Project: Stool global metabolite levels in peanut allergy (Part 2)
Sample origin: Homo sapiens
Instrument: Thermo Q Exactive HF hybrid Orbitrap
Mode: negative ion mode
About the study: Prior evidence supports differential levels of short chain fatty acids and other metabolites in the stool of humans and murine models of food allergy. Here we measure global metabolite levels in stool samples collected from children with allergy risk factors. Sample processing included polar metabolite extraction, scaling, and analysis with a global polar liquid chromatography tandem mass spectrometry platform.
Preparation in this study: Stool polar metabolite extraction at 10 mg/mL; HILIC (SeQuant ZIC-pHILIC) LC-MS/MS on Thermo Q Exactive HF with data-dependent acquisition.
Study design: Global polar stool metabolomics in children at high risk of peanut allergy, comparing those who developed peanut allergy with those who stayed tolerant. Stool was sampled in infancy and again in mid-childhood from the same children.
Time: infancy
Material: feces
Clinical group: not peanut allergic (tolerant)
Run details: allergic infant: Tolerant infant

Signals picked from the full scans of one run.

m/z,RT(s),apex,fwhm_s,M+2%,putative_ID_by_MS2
227.120,183,4.0e6,16,-,
427.180,183,3.2e6,16,3,
319.191,183,2.7e6,12,-,
233.120,183,1.7e6,16,-,
225.104,183,1.7e6,16,-,
262.186,183,8.9e5,24,-,
252.173,183,8.8e5,20,-,
187.134,183,7.7e5,12,-,
214.084,183,4.2e5,16,-,
261.115,185,1.1e7,16,-,
215.165,185,2.1e6,12,-,
255.133,185,1.9e6,16,-,
531.300,185,1.3e6,16,-,
305.176,185,1.2e6,14,-,
429.195,185,4.3e5,31,-,
301.166,187,3.4e6,12,-,
227.129,187,2.7e6,14,-,
157.123,187,1.4e6,12,-,
261.178,187,1.3e6,24,-,
262.123,187,1.1e6,20,-,
209.118,187,7.5e5,16,-,
375.291,189,5.8e6,18,2,
321.207,189,2.2e6,12,-,C19H29O4-
498.290,189,1.0e6,16,-,
238.157,189,9.1e5,31,-,
226.157,189,8.0e5,24,-,
212.078,189,4.5e5,14,-,
235.121,191,1.7e6,18,-,
270.171,191,1.7e6,12,-,
389.270,193,9.7e6,18,-,
245.067,193,7.3e6,14,-,
283.648,193,4.9e6,18,-,
143.107,193,3.7e6,10,-,
213.104,193,1.5e6,14,-,
155.107,193,7.3e5,16,-,
261.680,193,4.5e5,25,-,
233.102,195,4.0e6,21,-,
247.163,195,3.0e6,25,-,
187.088,195,9.1e5,18,-,
225.149,195,8.5e5,27,-,
305.118,195,6.3e5,18,-,
206.078,195,4.2e5,16,-,
246.065,195,4.0e5,18,-,
186.595,197,2.5e6,12,-,
252.573,197,2.5e6,14,-,
248.170,197,2.2e6,24,-,
329.233,197,1.8e6,18,-,
277.145,197,1.3e6,12,-,
245.936,197,1.2e6,14,-,
445.190,197,7.1e5,17,-,
374.197,197,6.7e5,14,-,
211.145,197,6.5e5,14,-,
568.303,197,6.2e5,20,-,
589.344,197,5.9e5,16,-,
270.120,197,5.1e5,27,-,
497.348,197,4.8e5,23,-,
291.160,197,4.3e5,20,-,
169.602,199,1.5e7,14,-,
266.656,199,7.2e6,15,-,
403.270,199,1.8e6,14,-,
212.142,199,1.7e6,28,-,
391.428,199,1.4e6,10,-,
501.292,199,1.3e6,14,-,
545.318,199,1.1e6,14,-,
212.096,199,1.1e6,17,-,
264.138,199,8.5e5,17,-,
293.140,199,7.7e5,16,-,
213.149,199,4.5e5,20,-,
237.150,199,4.3e5,18,-,
401.163,199,4.2e5,12,-,
224.141,199,4.0e5,25,-,
425.291,199,3.9e5,19,-,
187.007,201,1.3e7,10,2,
218.129,201,1.2e7,15,-,
340.213,201,7.0e6,12,-,C18H30NO5-
243.124,201,4.7e6,14,-,
288.620,201,2.5e6,14,-,
437.265,201,2.5e6,14,-,
457.265,201,1.8e6,14,-,
200.092,201,1.0e6,12,-,
495.333,201,9.2e5,14,-,
302.174,201,6.2e5,15,-,
277.155,201,6.1e5,14,-,
208.097,201,5.6e5,14,-,
297.171,201,5.3e5,15,-,
232.094,201,5.0e5,15,-,
547.295,201,4.7e5,16,-,
230.049,201,4.7e5,14,-,
274.186,201,4.4e5,35,-,
391.286,203,3.2e8,15,3,C24H39O4-
246.075,203,1.0e7,14,-,
296.163,203,6.0e6,14,-,
783.578,203,4.6e6,12,16,C48H79O8-
222.080,203,3.7e6,10,-,
413.239,203,2.0e6,12,-,
437.290,203,1.7e6,14,-,
449.327,203,1.2e6,15,-,
534.318,203,1.2e6,14,-,
300.348,203,1.0e6,14,-,
279.160,203,1.0e6,10,-,
224.062,203,9.5e5,14,-,
200.129,203,9.1e5,10,-,
269.176,203,9.0e5,27,-,
211.134,203,8.6e5,25,-,
253.108,203,8.0e5,12,-,
247.073,203,6.6e5,15,-,
300.354,203,5.9e5,14,-,
358.170,203,5.6e5,10,-,
212.598,203,5.5e5,12,-,
391.788,203,5.2e5,12,-,
213.160,203,5.1e5,12,-,
379.212,203,4.9e5,14,-,
403.249,203,4.8e5,14,-,
231.553,203,4.5e5,12,-,
247.145,203,4.2e5,10,-,
231.051,205,3.7e6,12,-,
195.077,205,2.6e6,12,-,
259.648,205,2.3e6,13,-,
391.146,205,1.7e6,15,-,
263.130,205,1.7e6,12,-,
178.581,205,1.5e6,12,-,
255.160,205,1.4e6,23,-,
369.213,205,1.1e6,12,-,
312.193,205,1.1e6,8,-,
593.335,205,8.2e5,14,-,
923.412,205,5.1e5,23,-,
234.110,207,7.5e7,11,-,
399.148,207,2.9e7,10,2,
295.156,207,1.9e7,12,-,
199.076,207,1.8e7,11,-,
162.594,207,9.8e6,11,-,
294.148,207,7.9e6,10,-,
326.197,207,5.0e6,11,-,
591.319,207,4.1e6,12,-,C33H43N4O6-
269.112,207,3.9e6,13,-,
469.227,207,3.7e6,11,-,
243.171,207,3.4e6,10,-,
239.129,207,2.9e6,10,-,
227.107,207,2.7e6,12,-,
461.202,207,2.4e6,29,-,
423.250,207,2.2e6,13,-,
129.091,207,1.9e6,12,-,
200.068,207,1.8e6,10,-,
107.049,207,1.8e6,13,-,
164.978,207,1.0e6,10,-,
220.094,207,8.7e5,13,-,
247.082,207,7.5e5,11,-,
455.222,207,7.0e5,12,-,
93.034,207,5.2e5,14,-,
142.099,207,5.0e5,10,-,
270.184,207,4.7e5,21,-,
229.081,207,4.2e5,10,-,
199.070,209,6.4e7,10,-,
211.121,209,1.1e7,15,-,
589.303,209,3.3e6,10,-,
206.100,209,1.9e6,10,-,
260.170,209,1.0e6,29,-,
467.301,209,4.5e5,13,-,
520.302,209,4.4e5,10,-,
235.117,211,4.4e8,9,-,
471.242,211,3.5e7,9,3,
405.265,211,1.9e7,8,-,
182.045,211,1.6e7,11,-,
236.115,211,1.5e7,9,-,
542.229,211,3.9e6,15,-,
220.139,211,3.0e6,9,-,
163.105,211,2.6e6,9,-,
243.119,211,2.5e6,8,-,
514.284,211,2.4e6,9,-,
234.155,211,1.5e6,15,-,
327.218,211,1.2e6,11,-,
198.126,211,1.2e6,8,-,
246.155,211,1.1e6,31,-,
178.087,211,7.8e5,9,-,
214.094,211,7.7e5,8,-,
219.131,211,7.0e5,15,-,
319.148,211,6.9e5,9,-,
199.134,211,6.7e5,11,-,
323.677,211,6.2e5,9,-,
441.286,211,6.0e5,17,-,
225.124,211,5.9e5,11,-,
487.246,211,5.6e5,15,-,
221.083,211,5.2e5,15,-,
397.259,211,5.1e5,9,-,
393.195,211,4.8e5,15,-,
273.170,211,4.7e5,9,-,
301.138,211,4.5e5,15,-,
421.235,211,4.4e5,11,-,
245.147,211,3.9e5,21,-,
481.317,211,3.9e5,15,-,
161.586,213,9.8e7,9,-,
190.097,213,3.8e7,7,-,
324.182,213,2.1e7,9,-,
149.060,213,1.9e7,7,-,
227.066,213,1.4e7,9,-,
129.055,213,1.3e7,9,-,
381.203,213,9.2e6,7,-,
197.105,213,3.2e6,9,-,
210.113,213,2.4e6,7,-,
623.254,213,2.3e6,7,-,
177.600,213,2.2e6,7,-,
164.112,213,2.1e6,6,-,
229.155,213,2.0e6,11,-,
233.147,213,2.0e6,17,-,
228.069,213,1.9e6,6,-,
303.154,213,1.7e6,7,-,
218.609,213,1.4e6,6,-,
285.113,213,1.4e6,7,-,
221.118,213,1.3e6,9,-,
395.218,213,1.3e6,11,-,
317.150,213,1.3e6,11,-,
115.053,213,1.3e6,8,-,
241.099,213,1.2e6,9,-,
272.136,213,1.2e6,15,-,
242.088,213,1.1e6,9,-,
256.168,213,1.0e6,11,-,
185.129,213,8.8e5,17,-,
356.208,213,8.3e5,8,-,
619.422,213,8.0e5,6,-,
196.093,213,7.5e5,13,-,
343.212,213,7.4e5,9,-,
114.055,213,7.4e5,6,-,
302.146,213,7.4e5,9,-,
212.110,213,7.2e5,9,-,
219.633,213,6.5e5,15,-,
208.128,213,5.7e5,7,-,
163.039,213,5.6e5,13,-,
202.128,213,4.3e5,15,-,
227.129,215,2.0e9,9,-,
407.280,215,1.4e8,9,2,
115.075,215,9.7e7,9,-,
455.265,215,1.9e7,9,-,C24H39O8-
208.065,215,1.6e7,9,-,
183.139,215,9.4e6,9,-,
341.121,215,8.8e6,9,-,
635.416,215,7.1e6,9,11,
113.060,215,5.4e6,9,-,
355.224,215,3.2e6,9,-,
334.133,215,2.9e6,8,-,
166.562,215,2.6e6,9,-,
421.260,215,1.4e6,13,-,
257.130,215,1.4e6,8,-,
235.054,215,1.2e6,8,-,
244.112,215,1.2e6,15,-,
552.318,215,1.1e6,8,-,
197.118,215,1.1e6,9,-,
84.008,215,1.1e6,9,-,
207.068,215,9.8e5,8,-,
221.147,215,9.4e5,13,-,
815.567,215,9.1e5,8,-,
520.230,215,8.9e5,21,-,
254.072,215,8.8e5,13,-,
296.617,215,8.5e5,11,-,
225.113,215,8.3e5,25,-,
242.049,215,8.2e5,9,-,
232.139,215,7.3e5,11,-,
221.101,215,7.2e5,21,-,
732.468,215,7.2e5,6,-,
227.879,215,7.0e5,15,-,
179.114,215,6.8e5,8,-,
364.188,215,6.7e5,8,-,
86.364,215,4.2e5,9,-,
227.190,216,1.8e7,9,-,
227.069,216,1.0e7,9,-,
242.107,216,6.3e6,11,-,
226.979,216,2.9e6,8,-,
112.963,216,2.5e6,9,-,
487.236,216,2.1e6,19,-,
704.282,216,1.4e6,11,-,
226.319,216,1.3e6,17,-,
227.943,216,1.3e6,15,-,
232.059,216,1.2e6,29,-,
226.121,216,1.1e6,8,-,
215.777,216,7.8e5,8,-,
485.221,216,6.8e5,11,-,
150.055,216,6.3e5,8,-,
107.880,216,5.4e5,13,-,
262.070,216,5.0e5,10,-,
112.985,218,3.2e8,15,-,
174.985,218,7.4e6,13,-,
113.561,218,5.5e5,10,-,
255.662,218,5.2e5,17,-,
68.995,220,7.5e6,12,-,
112.962,220,3.4e6,11,-,
423.275,220,2.0e6,36,-,
146.024,220,1.3e6,19,-,
170.082,220,9.4e5,13,-,
169.770,220,7.2e5,13,-,
183.426,220,4.9e5,11,-,
341.171,220,4.0e5,8,-,
113.006,222,3.1e6,12,-,
112.700,222,4.0e5,6,-,
243.115,224,2.7e7,31,-,
259.109,224,4.2e6,19,-,
144.045,224,7.8e5,12,-,
266.151,226,1.0e6,26,-,
199.108,226,6.6e5,31,-,
345.228,226,6.2e5,27,-,
424.279,226,6.1e5,26,-,
172.097,228,4.4e5,22,-,
121.029,230,4.3e6,13,-,
127.076,230,1.8e6,35,-,
300.348,230,5.2e5,12,-,
101.078,232,2.0e6,10,-,
113.060,232,1.5e6,26,-,
150.001,234,4.4e6,13,-,
172.110,234,1.1e6,23,-,
171.113,235,1.2e6,27,-,
244.119,235,4.7e5,12,-,
94.979,237,7.1e5,31,-,
165.978,239,1.2e7,12,6,
252.135,239,4.7e6,32,-,
101.078,239,3.2e6,7,-,
150.055,239,1.6e6,17,-,
181.991,239,9.4e5,17,-,
115.039,239,6.2e5,15,-,
101.078,244,4.0e6,14,-,
241.119,244,6.0e5,35,-,
253.139,244,5.0e5,39,-,
194.049,247,8.6e6,15,2,
101.078,247,5.0e6,14,-,
227.191,247,3.3e6,28,-,
115.039,251,9.5e5,15,-,
101.041,252,5.3e6,6,-,
234.080,252,4.6e5,51,-,
194.049,253,8.2e6,25,-,
227.068,253,3.6e6,25,-,
116.071,253,8.2e5,7,-,
215.140,253,4.4e5,37,-,
102.063,256,2.5e7,23,-,
91.054,256,1.6e7,17,-,
101.042,256,5.6e6,13,-,
136.048,256,1.2e6,28,-,
100.819,256,5.5e5,20,-,
227.189,257,2.6e6,7,-,
115.076,259,7.2e5,18,-,
91.054,260,1.6e7,22,-,
275.104,260,6.4e5,37,-,
101.060,261,4.4e8,29,-,
227.066,263,2.9e6,17,-,
121.029,264,4.7e5,23,-,
158.082,264,3.9e5,36,-,
101.060,266,4.4e8,19,-,
116.071,266,1.3e6,20,-,
135.044,267,2.4e7,38,-,
101.301,267,5.4e5,29,-,
101.070,267,4.9e5,37,-,
192.582,268,6.2e5,11,-,
215.140,268,4.7e5,13,-,
101.078,270,6.0e6,6,-,
101.042,270,5.1e6,10,-,
100.819,270,6.3e5,17,-,
103.064,273,1.0e6,44,-,
190.054,273,5.0e5,22,-,
101.078,274,4.8e6,4,-,
262.070,276,6.7e5,47,-,
243.099,277,4.3e5,33,-,
114.935,277,4.2e5,9,-,
101.042,279,3.9e6,8,-,
185.093,279,2.9e6,46,-,
89.023,279,1.6e6,69,-,
121.029,279,5.1e5,11,-,
114.935,280,4.8e5,11,-,
233.039,282,4.1e5,15,-,
101.078,283,2.4e6,6,-,
241.083,283,6.1e5,24,-,
121.029,283,3.9e5,14,-,
233.104,285,5.8e7,29,-,
190.054,285,5.2e5,11,-,
198.077,285,4.9e5,26,-,
424.279,285,4.4e5,45,-,
234.101,285,4.2e5,29,-,
89.023,286,1.9e6,19,-,
233.169,286,4.3e5,25,-,
101.078,291,1.2e6,11,-,
101.042,291,8.9e5,6,-,
167.046,291,7.7e5,28,-,
255.086,291,7.6e5,28,-,
224.104,293,8.0e6,22,-,
188.071,293,5.4e5,30,-,
125.035,294,1.2e6,30,-,
170.082,294,6.1e5,30,-,
87.059,296,1.8e6,6,-,
87.029,296,1.3e6,8,-,
117.055,296,5.4e5,12,-,
119.016,297,3.7e6,26,-,
285.171,297,1.8e6,52,-,
244.118,297,4.5e5,30,-,
151.050,297,4.4e5,23,-,
101.024,297,4.3e5,23,-,
229.081,299,7.0e5,52,-,
87.029,300,3.6e6,8,-,
87.059,300,3.0e6,7,-,
117.055,300,5.1e5,7,-,
201.124,305,9.1e5,44,-,
89.049,308,1.2e6,12,-,
117.055,308,4.5e5,18,-,
244.118,311,7.1e5,18,-,
275.112,311,6.6e5,28,-,
254.127,311,6.4e5,23,-,
